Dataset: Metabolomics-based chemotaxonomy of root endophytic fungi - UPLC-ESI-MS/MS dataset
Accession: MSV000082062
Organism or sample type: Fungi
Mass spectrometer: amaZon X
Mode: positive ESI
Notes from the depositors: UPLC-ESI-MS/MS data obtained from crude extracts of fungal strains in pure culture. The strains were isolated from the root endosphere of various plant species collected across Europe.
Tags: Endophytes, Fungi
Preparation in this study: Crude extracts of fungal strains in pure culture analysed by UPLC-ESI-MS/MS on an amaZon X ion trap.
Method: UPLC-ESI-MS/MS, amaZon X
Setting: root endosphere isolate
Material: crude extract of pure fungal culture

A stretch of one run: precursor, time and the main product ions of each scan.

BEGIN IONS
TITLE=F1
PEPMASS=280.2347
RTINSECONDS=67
148.0066 5
150.0177 4
153.0279 11
180.0357 100
182.0553 11
230.0417 3
249.0561 6
261.0641 5
262.0293 4
END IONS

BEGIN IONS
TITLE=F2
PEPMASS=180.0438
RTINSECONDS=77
119.9819 39
122.9593 20
142.0838 15
153.0538 40
155.9279 17
159.0373 19
159.8990 100
160.1392 17
160.8349 23
162.9594 10
164.9280 15
165.9904 11
170.0219 25
END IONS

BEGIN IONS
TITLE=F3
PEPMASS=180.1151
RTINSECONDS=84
120.0080 49
120.1350 13
122.0834 8
133.1301 8
138.0489 19
147.9926 38
151.0895 11
153.0337 57
158.8259 14
159.9470 100
160.9301 16
END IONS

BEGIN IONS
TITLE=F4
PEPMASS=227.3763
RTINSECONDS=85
108.9592 7
113.1156 5
127.0165 3
137.0049 6
140.9809 4
151.0704 21
165.0592 5
166.9848 90
178.0845 4
182.9990 100
183.9592 11
186.9544 6
195.0952 4
198.8958 4
202.8659 4
203.8060 4
207.0400 24
208.1071 23
209.0630 18
209.8232 4
END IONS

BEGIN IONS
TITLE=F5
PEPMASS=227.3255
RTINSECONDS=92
123.0725 8
151.0499 7
158.8034 4
163.1661 3
167.0287 52
179.0320 4
180.0220 5
180.9919 3
183.0474 100
195.1309 3
207.0105 18
208.0022 20
208.9302 39
209.1089 13
209.9729 4
210.2168 3
224.8047 6
END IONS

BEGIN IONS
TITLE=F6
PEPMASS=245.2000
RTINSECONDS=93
101.9889 8
104.9905 6
120.0632 100
129.1389 7
130.9964 7
135.0394 21
154.9589 7
175.1949 6
176.9608 8
185.1139 10
186.2013 14
194.9907 7
197.1525 8
200.1492 6
202.9122 8
209.1452 12
211.9732 9
215.1117 23
217.0799 90
219.8656 7
220.0599 6
221.8901 8
225.2679 10
225.9721 16
226.1618 11
226.9469 6
228.0192 21
229.0249 10
231.7406 12
232.9906 11
END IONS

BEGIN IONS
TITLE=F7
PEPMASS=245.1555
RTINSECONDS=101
108.1348 9
120.0987 100
123.0841 8
129.0288 10
131.0682 7
135.1711 10
139.0305 16
147.0853 11
149.0218 13
165.1154 12
172.0218 16
175.2095 7
186.2399 21
189.0883 10
197.2067 13
197.8657 9
199.1155 14
201.8345 7
208.0586 13
213.7740 8
214.9477 19
217.0787 95
225.1315 23
227.2458 11
227.9830 15
234.0220 10
238.1992 7
242.8657 10
END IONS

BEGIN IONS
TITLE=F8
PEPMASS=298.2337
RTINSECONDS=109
136.0481 20
180.0216 52
182.0985 4
279.1270 3
280.0400 100
END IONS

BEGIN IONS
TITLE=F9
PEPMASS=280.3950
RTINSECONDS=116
148.0556 8
149.9505 4
153.0524 11
180.0195 100
182.0430 13
248.0475 5
249.0235 4
252.1505 4
END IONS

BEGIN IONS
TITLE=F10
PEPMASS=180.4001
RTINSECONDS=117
107.1051 24
108.9592 100
120.1085 44
132.9586 29
138.0846 23
140.8656 42
147.9891 32
148.9906 86
152.9922 98
155.9590 55
157.0220 59
158.8068 49
159.0369 51
160.0154 89
161.0231 37
END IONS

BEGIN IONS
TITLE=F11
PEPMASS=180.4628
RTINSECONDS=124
120.0973 68
138.0218 27
149.9906 43
151.1779 29
152.8656 35
153.0572 41
158.9209 100
160.9259 64
161.9364 11
164.1213 26
165.9893 13
END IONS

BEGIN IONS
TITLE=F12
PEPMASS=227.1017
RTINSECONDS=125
100.0712 4
113.9245 5
122.1157 8
151.1086 8
153.0506 4
167.0244 98
168.1007 9
182.0454 5
183.0307 100
183.9494 4
193.9906 6
199.2104 8
202.8967 4
207.0260 18
207.9608 9
208.1488 6
209.0851 34
210.9299 7
214.1747 11
225.0146 11
END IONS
